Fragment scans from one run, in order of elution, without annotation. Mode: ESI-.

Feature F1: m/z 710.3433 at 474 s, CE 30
192.044 609
193.048 999

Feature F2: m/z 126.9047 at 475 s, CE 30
126.905 999

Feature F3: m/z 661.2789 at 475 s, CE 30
152.998 902
171.007 999
332.615 228

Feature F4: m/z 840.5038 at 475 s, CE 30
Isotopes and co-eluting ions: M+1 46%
840.500 999

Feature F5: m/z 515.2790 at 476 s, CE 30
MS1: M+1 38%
173.046 101
179.034 81
191.056 92
279.233 93
347.260 999

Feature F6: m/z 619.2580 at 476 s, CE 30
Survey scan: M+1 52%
518.197 938
533.219 999
619.254 232

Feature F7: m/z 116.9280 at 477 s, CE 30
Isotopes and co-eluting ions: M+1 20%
100.925 999

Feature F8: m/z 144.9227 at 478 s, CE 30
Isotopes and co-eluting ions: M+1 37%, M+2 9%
100.933 999

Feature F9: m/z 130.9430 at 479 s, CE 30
100.934 999

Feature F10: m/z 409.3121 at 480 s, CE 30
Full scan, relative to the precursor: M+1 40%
335.241 89
409.313 999

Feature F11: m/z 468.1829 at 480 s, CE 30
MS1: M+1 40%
379.193 999

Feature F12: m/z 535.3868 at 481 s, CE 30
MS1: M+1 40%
489.384 999

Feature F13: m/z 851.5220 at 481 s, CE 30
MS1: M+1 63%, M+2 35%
253.096 303
277.218 637
291.198 311
309.206 274
400.180 132
833.509 671
851.521 999

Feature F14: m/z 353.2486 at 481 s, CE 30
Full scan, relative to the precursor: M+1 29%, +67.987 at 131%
227.630 115
353.247 999

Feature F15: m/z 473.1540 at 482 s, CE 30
205.160 999
267.119 231
311.202 227
457.254 554

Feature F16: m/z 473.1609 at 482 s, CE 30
205.159 999
457.252 630

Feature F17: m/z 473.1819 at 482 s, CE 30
149.097 219
205.159 618
311.203 142
457.253 273
473.180 999

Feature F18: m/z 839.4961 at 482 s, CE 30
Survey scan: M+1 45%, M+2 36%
839.495 999

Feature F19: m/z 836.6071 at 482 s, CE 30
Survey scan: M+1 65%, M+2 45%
396.349 343
800.623 999

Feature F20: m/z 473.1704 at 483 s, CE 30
205.160 999
267.118 437
443.236 251
457.255 640

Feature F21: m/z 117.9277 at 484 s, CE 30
100.927 999

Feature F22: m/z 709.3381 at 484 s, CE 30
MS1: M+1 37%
192.042 363
193.051 908
347.259 186
349.276 999
509.298 182
517.293 552
541.319 192

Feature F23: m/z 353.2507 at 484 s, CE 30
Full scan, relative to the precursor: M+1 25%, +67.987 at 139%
279.175 177
353.250 999

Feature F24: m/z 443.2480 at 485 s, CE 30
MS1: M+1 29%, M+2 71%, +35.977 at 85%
200.937 111
359.155 999
427.218 410

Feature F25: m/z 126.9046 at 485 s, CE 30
126.905 999

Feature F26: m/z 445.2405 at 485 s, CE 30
277.219 999
429.220 707

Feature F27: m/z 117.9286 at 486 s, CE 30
100.924 999
101.923 951

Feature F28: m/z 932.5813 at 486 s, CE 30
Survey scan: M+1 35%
100.933 783
130.943 999

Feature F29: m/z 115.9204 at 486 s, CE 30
115.921 999

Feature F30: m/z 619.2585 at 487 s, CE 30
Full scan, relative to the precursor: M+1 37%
518.195 999
533.223 943
619.258 421

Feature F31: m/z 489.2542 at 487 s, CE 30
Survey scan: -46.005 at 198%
283.112 114
359.154 999
427.217 550
489.258 86

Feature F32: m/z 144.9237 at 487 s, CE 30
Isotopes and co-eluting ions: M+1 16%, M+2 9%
100.934 999

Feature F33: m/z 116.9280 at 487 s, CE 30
100.925 999

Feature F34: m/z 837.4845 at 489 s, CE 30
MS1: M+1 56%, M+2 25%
801.629 64
837.484 999

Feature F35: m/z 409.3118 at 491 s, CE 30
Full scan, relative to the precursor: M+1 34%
406.048 62
409.311 999

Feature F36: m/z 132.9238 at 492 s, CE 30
100.934 999

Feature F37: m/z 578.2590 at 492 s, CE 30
109.706 56
578.257 999

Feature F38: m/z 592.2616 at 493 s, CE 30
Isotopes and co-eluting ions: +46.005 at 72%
516.252 999

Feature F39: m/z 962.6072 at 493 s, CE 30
381.132 999
611.719 298

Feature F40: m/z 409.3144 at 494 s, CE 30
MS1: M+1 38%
409.311 999

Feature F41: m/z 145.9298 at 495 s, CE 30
100.926 999

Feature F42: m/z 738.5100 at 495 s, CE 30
279.234 999
738.510 581

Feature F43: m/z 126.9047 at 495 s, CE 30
126.906 999

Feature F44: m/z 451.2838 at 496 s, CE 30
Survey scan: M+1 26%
283.265 999
283.914 50

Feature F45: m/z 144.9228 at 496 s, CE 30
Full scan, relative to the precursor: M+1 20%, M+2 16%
100.934 999

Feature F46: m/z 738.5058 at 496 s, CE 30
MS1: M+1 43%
279.233 999
738.515 483

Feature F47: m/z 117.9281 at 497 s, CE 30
100.925 999

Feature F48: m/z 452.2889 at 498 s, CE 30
284.269 999

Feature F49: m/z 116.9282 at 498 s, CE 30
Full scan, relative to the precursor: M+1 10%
100.927 999

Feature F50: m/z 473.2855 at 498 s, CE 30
473.283 999

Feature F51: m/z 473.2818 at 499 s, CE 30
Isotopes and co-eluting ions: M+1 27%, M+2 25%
473.284 999

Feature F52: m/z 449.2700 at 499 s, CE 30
281.249 999

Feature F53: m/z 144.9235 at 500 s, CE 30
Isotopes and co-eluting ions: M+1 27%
100.933 999

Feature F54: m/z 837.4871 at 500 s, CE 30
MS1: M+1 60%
837.484 999

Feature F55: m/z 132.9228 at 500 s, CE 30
100.933 999

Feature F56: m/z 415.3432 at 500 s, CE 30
415.349 999

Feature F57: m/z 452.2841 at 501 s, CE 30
283.265 374
284.267 999

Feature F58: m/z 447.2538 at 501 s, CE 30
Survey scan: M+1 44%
279.234 999

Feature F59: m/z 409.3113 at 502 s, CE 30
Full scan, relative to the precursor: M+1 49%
200.622 51
409.311 999

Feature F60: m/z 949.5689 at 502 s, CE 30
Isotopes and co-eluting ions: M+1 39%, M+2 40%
397.133 250
683.184 99
949.569 999

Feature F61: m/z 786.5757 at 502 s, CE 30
740.567 999

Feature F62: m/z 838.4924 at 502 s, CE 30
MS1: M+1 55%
800.627 215
838.492 999

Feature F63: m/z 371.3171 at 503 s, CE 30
155.124 999

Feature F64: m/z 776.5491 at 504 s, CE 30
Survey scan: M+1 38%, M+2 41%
740.571 999

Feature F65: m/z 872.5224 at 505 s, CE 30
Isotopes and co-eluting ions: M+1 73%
100.933 675
130.944 999

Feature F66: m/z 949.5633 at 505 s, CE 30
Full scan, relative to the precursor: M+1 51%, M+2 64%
907.807 253
949.569 999

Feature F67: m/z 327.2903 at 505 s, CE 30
281.286 999

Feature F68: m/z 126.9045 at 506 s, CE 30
126.906 999

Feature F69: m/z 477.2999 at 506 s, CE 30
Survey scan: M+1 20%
309.281 999

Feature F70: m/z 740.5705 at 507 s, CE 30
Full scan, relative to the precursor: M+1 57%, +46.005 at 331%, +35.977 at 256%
119.036 489
740.568 999

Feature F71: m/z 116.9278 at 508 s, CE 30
100.925 999

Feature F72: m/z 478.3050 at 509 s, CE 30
309.287 75
310.284 999

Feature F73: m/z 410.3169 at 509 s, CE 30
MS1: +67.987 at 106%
410.315 999

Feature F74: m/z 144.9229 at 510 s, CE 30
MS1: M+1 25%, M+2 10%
100.933 999

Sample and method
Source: Ipomoea batatas
Mass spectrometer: Shimadzu LCMS-9030
Preparation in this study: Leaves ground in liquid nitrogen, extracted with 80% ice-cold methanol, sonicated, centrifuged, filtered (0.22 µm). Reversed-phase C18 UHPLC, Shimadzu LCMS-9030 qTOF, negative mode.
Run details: extract: 80% methanol; material: leaves; strain: Atacama; method: reversed-phase C18, negative mode, Shimadzu LCMS-9030 qTOF
Dataset: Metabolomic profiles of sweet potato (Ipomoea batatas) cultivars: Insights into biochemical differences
